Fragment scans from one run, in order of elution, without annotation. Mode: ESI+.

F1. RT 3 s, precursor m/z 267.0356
73.047 999
91.058 877
229.002 341
252.983 268
265.020 210
267.035 199
227.023 91
251.004 72
247.013 60
211.027 55
225.043 54
248.988 44
114.074 34
75.027 29
240.947 27
192.983 24
250.970 22

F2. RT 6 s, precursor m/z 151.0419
151.042 999
100.936 673
95.086 619
93.055 577
67.055 442
81.071 399
73.047 387
109.102 382
123.081 379
109.066 301
91.058 299
75.044 278
105.070 273
69.058 252
108.102 240
65.048 202

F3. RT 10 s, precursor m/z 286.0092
271.978 999
286.010 832
269.974 497
270.974 135
267.998 102
132.898 76
159.061 73

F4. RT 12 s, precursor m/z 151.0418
151.042 999
100.936 900
95.086 834
109.065 484
109.102 450
93.037 389
73.047 380
75.027 367
123.080 357
75.044 355
81.071 346
93.055 326
91.058 303
105.070 301
67.055 276
69.058 245

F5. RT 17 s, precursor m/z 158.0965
158.097 999
55.935 970
125.003 714
128.951 629
146.961 493
106.992 319
153.956 287
135.946 281
153.032 269
97.008 240
72.938 217
90.948 196
135.032 133
78.998 127
125.961 124
88.969 121
139.982 96
107.951 89
116.966 88
135.023 81
89.940 77
73.946 66

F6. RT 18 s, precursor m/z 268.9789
268.979 999
61.905 27
65.077 27

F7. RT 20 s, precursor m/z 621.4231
74.097 999
183.162 532
185.159 102
147.185 95
223.250 29

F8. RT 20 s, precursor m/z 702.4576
74.097 999
183.162 889
216.981 222
185.159 139
147.185 135
303.326 65
184.167 44
292.228 44
102.089 32
190.807 31
342.734 31
62.088 29
190.787 28
69.045 27
71.880 26

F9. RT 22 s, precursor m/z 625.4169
74.097 999
185.159 394
183.163 242
221.984 107
221.962 73
147.186 72
202.258 60
251.102 59
107.968 58
61.029 49

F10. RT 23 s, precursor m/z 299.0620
299.062 999
283.029 201
267.001 75
134.869 54

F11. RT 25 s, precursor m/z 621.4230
74.097 999
183.163 565
185.160 139
147.186 101
303.332 32

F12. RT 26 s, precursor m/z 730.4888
74.097 999
183.162 921
185.159 173
147.186 134
292.229 53
223.248 22
403.288 22

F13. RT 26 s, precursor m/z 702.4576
74.097 999
183.163 837
185.159 170
216.973 148
147.185 147
303.327 64
216.999 60
292.228 37
315.214 33
371.726 32
315.255 31
114.045 29
134.892 28

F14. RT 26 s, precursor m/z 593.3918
74.097 999
183.162 537
185.159 141
147.185 82
274.194 31
515.410 30
110.882 26

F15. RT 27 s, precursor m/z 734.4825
74.097 999
183.163 559
185.159 483
147.186 154
303.335 57
184.166 43
71.967 38
194.783 36

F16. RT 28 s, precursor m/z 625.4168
74.097 999
185.160 330
183.163 205
147.186 96
140.063 62
106.035 60
542.622 59
226.022 56
346.856 55

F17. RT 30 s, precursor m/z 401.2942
258.964 999
372.944 737
218.984 680
240.953 491
373.945 252
259.964 206
276.974 142
219.985 119
230.969 115
241.954 92
190.989 84
354.934 75
248.979 69
316.956 64
395.959 56
200.973 54
332.964 53
212.958 36
281.979 35
277.975 35
355.936 26
241.998 25

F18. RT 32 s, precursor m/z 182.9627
162.994 999
134.999 592
153.010 292
116.989 230
144.983 155
172.978 115
98.978 107
126.973 54
160.064 29
86.993 28
105.004 23
160.046 23
68.983 22
154.967 22
160.082 21

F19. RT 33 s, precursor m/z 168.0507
158.066 999
162.994 110
140.056 108
168.050 31
145.035 24

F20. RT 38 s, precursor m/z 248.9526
202.921 999
220.931 641
128.020 507
225.937 493
130.017 293
96.922 261
243.948 198
82.945 167
146.030 137
110.009 117
112.006 80
86.993 76
148.028 66
238.942 65
80.948 63
221.165 54
68.983 51
88.991 50
184.909 50
129.021 40
82.014 35
201.925 35

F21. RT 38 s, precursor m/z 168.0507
158.066 999
140.056 111
145.010 53
163.021 48
168.051 35
121.994 31
64.017 28
55.053 23

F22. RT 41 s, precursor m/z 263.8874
64.016 999
219.278 171
80.948 124
187.874 47
253.849 43
259.908 43
118.138 40

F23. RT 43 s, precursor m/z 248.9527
202.921 999
220.931 641
128.020 496
225.937 410
96.922 303
130.017 267
243.948 203
82.945 125
146.030 100
110.009 91
80.948 78
211.953 76
68.983 57
238.941 55
184.910 52
248.953 51
86.993 47
148.028 45
112.006 38
82.014 32
246.028 32
219.933 31

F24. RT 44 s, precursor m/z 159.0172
136.001 999
117.991 893
99.980 258
58.954 146
159.017 89
141.006 56
154.012 42

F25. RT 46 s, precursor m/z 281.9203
64.016 999
201.929 96
218.908 48
218.084 47

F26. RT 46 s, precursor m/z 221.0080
197.992 999
179.981 599
100.025 400
91.058 301
73.047 241
118.035 193
82.014 190
80.948 96
221.010 66
202.997 64
64.017 35
111.081 34
176.932 30

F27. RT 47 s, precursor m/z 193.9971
100.025 999
118.035 444
179.981 386
82.014 373
135.045 138
188.991 116
96.996 94
181.997 79
176.108 79
58.066 58
74.097 55
140.971 53
163.986 52
123.041 48
91.024 47
176.056 41
193.997 39
149.061 38
161.971 34
113.963 34
73.014 31
170.981 30

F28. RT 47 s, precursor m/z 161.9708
100.025 999
118.035 594
82.014 278
102.903 88
123.040 49
120.989 48
139.000 38
141.051 35
116.071 26
116.971 24
106.065 23
86.927 21

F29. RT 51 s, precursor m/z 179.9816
100.025 999
118.035 406
82.014 342
179.981 287
162.091 82
174.976 47
123.041 42
134.097 38
141.051 33
156.966 24

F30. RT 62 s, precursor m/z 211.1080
211.106 999
179.082 542
193.098 176
152.071 143
148.977 123
169.097 122
110.060 97
151.087 95
166.086 83
137.060 67
196.078 67
95.086 62
123.081 61
183.113 59
98.060 59
124.076 58
165.104 55
138.055 55
139.087 51
95.049 50
193.134 45
137.071 42

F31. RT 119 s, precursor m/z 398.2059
303.132 999
285.166 394
74.097 311
267.156 302
208.058 232
285.122 221
326.149 81
190.049 74
218.224 67
303.172 41
334.092 40
398.202 36
380.096 35
352.100 33
380.143 32
362.085 31
303.334 29
306.097 28
292.085 28
218.250 27
316.081 26
334.133 24

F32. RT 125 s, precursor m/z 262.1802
262.180 999
244.133 35
216.103 34
165.102 26
147.092 23
234.114 20
230.129 19
163.135 18
162.128 17
202.086 16
218.118 15
145.101 15
174.092 15
95.049 15
216.072 15
150.091 14
244.060 14
218.044 12
111.044 12
184.074 12
83.049 12
174.127 11

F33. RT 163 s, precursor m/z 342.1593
342.159 999
229.002 977
227.022 242
74.097 233
250.129 231
247.012 171
324.147 117
210.991 61
230.981 31
252.018 27
324.108 25
248.991 23
192.982 21
296.113 20

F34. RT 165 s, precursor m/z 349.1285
331.126 999
303.128 942
285.115 937
215.107 861
257.119 814
201.090 719
213.091 630
185.096 627
157.101 612
229.086 600
215.071 591
257.082 571
239.107 569
187.076 562
243.102 555
213.127 551
74.097 525
199.076 489
197.096 486
187.112 475
143.086 470
145.101 470

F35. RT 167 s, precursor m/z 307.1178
173.097 999
289.115 983
215.106 925
275.139 886
261.119 866
201.091 789
243.103 739
159.080 680
145.101 632
289.154 609
234.111 568
171.117 564
187.075 541
175.075 477
157.101 476
215.070 468
105.071 468
119.086 452
131.086 437
189.092 432
147.081 428
124.076 418

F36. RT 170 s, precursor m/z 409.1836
409.185 999
74.097 194
345.137 91
243.103 91
345.099 90
373.137 89
197.096 89
199.112 88
327.127 85
227.108 83
213.092 81
60.056 81
299.130 80
201.092 77
211.113 76
299.092 76
185.097 75
239.108 73
199.077 71
133.065 71
163.076 70
257.082 69

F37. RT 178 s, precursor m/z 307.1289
307.126 999
173.096 445
261.116 445
215.106 431
289.114 371
159.081 325
243.103 310
201.091 303
187.112 299
157.102 279
143.086 262
217.861 259
145.102 251
161.097 226
131.086 223
189.091 221
199.112 218
289.152 211
187.075 199
147.080 187
140.070 185
175.075 182

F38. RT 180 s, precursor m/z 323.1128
231.101 999
279.171 957
277.110 852
259.098 802
305.106 762
189.091 726
145.102 718
173.096 674
213.091 665
175.076 628
217.086 628
185.096 616
161.096 577
187.112 551
203.106 550
147.080 541
215.106 530
305.151 510
159.081 503
233.131 483
175.111 476
171.081 471

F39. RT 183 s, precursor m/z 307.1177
261.116 999
215.106 969
173.096 910
201.091 873
289.113 842
243.101 785
145.101 728
159.080 689
187.075 678
189.091 629
289.153 593
215.071 580
157.101 579
233.116 571
159.117 568
247.101 562
246.113 555
131.086 553
187.112 532
147.080 485
199.112 481
219.102 476

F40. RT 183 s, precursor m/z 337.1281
319.125 999
273.114 928
291.127 774
227.107 767
203.106 731
231.100 680
173.096 656
245.118 646
189.090 645
199.111 622
217.085 620
185.096 615
213.091 604
201.092 603
187.112 566
203.071 558
159.080 557
277.114 513
161.096 492
175.075 477
157.101 474
131.086 473

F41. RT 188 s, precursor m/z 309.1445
246.113 999
309.143 799
218.118 623
292.118 571
291.131 454
147.117 377
173.096 376
189.091 360
161.096 331
203.106 329
217.085 307
145.101 299
245.117 297
175.112 295
263.093 290
175.076 287
201.091 282
147.081 277
245.081 260
159.081 256
109.065 252
217.121 246

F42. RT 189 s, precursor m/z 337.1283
319.123 999
273.114 963
245.118 803
231.101 784
291.128 782
203.106 701
157.101 688
227.107 674
173.096 654
217.086 654
189.090 628
199.112 627
185.096 619
213.091 610
201.090 559
217.122 553
145.101 537
203.070 519
161.096 492
187.113 473
255.101 472
218.853 461

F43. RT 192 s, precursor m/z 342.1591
342.159 999
229.002 950
324.148 482
176.110 459
74.097 422
227.022 302
247.012 147
210.991 44
230.981 36
278.105 33
252.018 30
306.135 29
57.071 28
307.120 26
324.111 25
278.140 21
217.086 21
147.081 20
260.129 19

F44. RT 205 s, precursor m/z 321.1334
215.106 999
201.091 968
229.122 942
303.127 905
173.096 891
187.112 871
257.118 730
157.102 665
145.101 611
275.129 607
229.085 565
159.117 548
161.096 548
211.111 547
143.086 545
187.075 539
171.117 524
159.081 502
183.117 485
119.086 481
189.090 463
257.153 447

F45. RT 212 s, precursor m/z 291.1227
245.119 999
124.076 946
199.111 859
171.117 796
157.102 734
203.106 677
273.117 676
185.096 630
145.101 625
227.107 609
173.096 602
217.121 588
159.117 529
189.090 521
246.112 516
217.085 481
175.075 466
231.099 455
175.111 447
187.112 447
159.080 438
131.086 431

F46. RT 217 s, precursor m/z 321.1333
229.122 999
275.130 995
187.111 985
215.106 934
173.096 874
201.091 833
257.118 796
303.127 737
157.101 730
145.101 674
159.081 615
159.117 584
185.097 584
171.117 583
161.096 582
229.084 571
213.127 567
211.112 566
119.086 523
189.091 515
275.093 498
74.097 490

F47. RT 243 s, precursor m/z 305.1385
259.134 999
157.102 866
171.117 828
213.128 814
199.112 776
241.122 725
287.131 714
173.097 689
145.101 675
185.096 654
231.100 644
203.106 605
159.117 597
213.092 594
217.122 582
189.091 562
143.086 527
231.137 512
159.081 508
187.112 492
136.076 486
185.133 478

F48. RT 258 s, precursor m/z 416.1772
74.097 999
285.010 625
416.178 410
268.978 146
57.071 75
398.163 54
267.000 49
324.148 44
363.143 37
109.065 33
317.138 33
299.128 31
303.021 30
229.123 30
189.093 29
197.096 28
93.070 25
307.118 24
370.170 23
248.169 23
381.111 22
173.132 22

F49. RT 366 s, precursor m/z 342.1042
324.093 999
285.010 518
284.025 235
74.097 187
268.979 139
308.063 110
282.046 82
267.000 48
179.071 42
235.131 33
266.014 31
217.122 30
135.080 29
303.023 29
92.029 26
303.331 24
292.027 24
238.990 23
201.889 23
187.076 22
198.902 22

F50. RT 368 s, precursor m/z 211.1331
123.081 999
153.091 829
211.132 825
111.044 216
125.096 181
71.050 165
151.112 158
165.127 127
193.122 95
95.086 76
141.090 59
109.064 51
183.116 47
151.074 47
107.085 46
169.100 45
155.085 44
81.070 43
113.060 41
123.116 40
69.070 38
109.101 37

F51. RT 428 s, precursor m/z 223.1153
163.058 999
177.073 874
172.125 545
223.114 538
176.065 248
151.058 176
205.105 168
157.102 122
109.101 121
162.050 107
107.086 71
73.065 57
171.117 49
190.081 46
149.041 46
163.111 46
135.117 46
149.023 42
119.085 39
148.034 37
121.101 36
123.081 34

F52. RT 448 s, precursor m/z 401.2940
74.097 999
183.162 78
187.112 56
303.320 46
119.086 45
161.096 44
147.186 42
157.101 41
213.091 38
135.081 37
309.149 37
121.101 36
147.116 35
191.108 34
109.940 33
57.071 31
123.081 31
291.135 30
83.086 29
175.112 29
189.055 28
171.118 28

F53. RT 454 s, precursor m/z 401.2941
74.097 999
183.163 112
147.185 59
119.086 47
107.086 44
173.096 41
209.132 40
355.190 38
171.116 37
303.334 36
81.071 35
337.180 34
147.116 34
267.138 34
197.132 34
83.050 33
133.101 33
265.154 33
93.071 31
137.096 31
145.103 27
225.163 25

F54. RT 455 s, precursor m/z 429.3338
74.097 999
57.071 80
173.095 48
157.102 47
131.086 45
75.100 40
93.070 38
133.102 36
223.902 35
145.102 35
73.086 32
81.070 32
165.018 31

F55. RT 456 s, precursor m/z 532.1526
74.097 999
418.995 543
532.154 391
402.966 197
400.984 182
417.016 93
218.023 75
57.071 72
218.049 60
303.322 33
126.064 27
290.937 27

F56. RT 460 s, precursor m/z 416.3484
74.097 999
254.211 449
282.207 310
220.188 114
57.071 90
69.071 46
283.237 45
236.200 43
297.935 36
246.994 34
67.949 33
193.793 32
187.115 31

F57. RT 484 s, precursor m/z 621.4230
74.097 999
183.163 530
185.159 120
147.186 97
303.326 73
75.100 32
116.945 30
258.250 29
450.468 28
492.679 27
103.982 27
70.924 26
343.833 26

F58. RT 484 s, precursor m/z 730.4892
74.097 999
183.162 778
185.160 152
217.901 108
147.186 102
217.926 57
292.228 48
294.227 46
303.332 41
403.297 36
401.292 35
202.969 33
169.879 31
113.097 29

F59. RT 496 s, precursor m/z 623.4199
74.097 999
183.163 301
185.160 203
216.961 188
623.423 147
216.935 73
147.185 71
303.341 59
75.100 37
196.162 37
214.847 35
424.277 34
377.885 34
389.189 33
581.398 32
137.916 32
302.870 31
113.988 31
165.139 30

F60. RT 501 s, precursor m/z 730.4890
74.097 999
183.162 967
185.160 170
147.186 147
292.228 53
391.369 34
606.444 33
174.939 33
124.891 30

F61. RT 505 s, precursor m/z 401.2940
74.097 999
217.810 129
183.163 124
107.086 46
303.330 40
109.065 33
195.118 33
95.086 31
223.150 29
57.070 28
147.185 27
365.172 26
383.226 26
312.367 24
149.096 23

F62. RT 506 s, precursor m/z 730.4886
74.097 999
183.162 708
185.159 158
147.185 135
292.227 64
401.296 37
280.945 33
214.812 32
72.916 29
267.078 29
109.959 27
67.930 23

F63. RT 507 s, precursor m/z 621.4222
74.097 999
621.419 347
183.162 340
185.160 87
147.185 68
57.071 32
223.162 31
583.173 24
455.453 23
533.555 23
89.048 20

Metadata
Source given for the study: environmental samples
MS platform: Q Exactive HF
Preparation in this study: Seawater DOM solid-phase extracted on PPL cartridges; LC-MS/MS in positive mode on a Q Exactive HF.
Sample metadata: setting: incubation experiment E1; method: LC-MS/MS positive mode, Q Exactive HF; extract: PPL solid-phase extraction; material: seawater dissolved organic matter
Title: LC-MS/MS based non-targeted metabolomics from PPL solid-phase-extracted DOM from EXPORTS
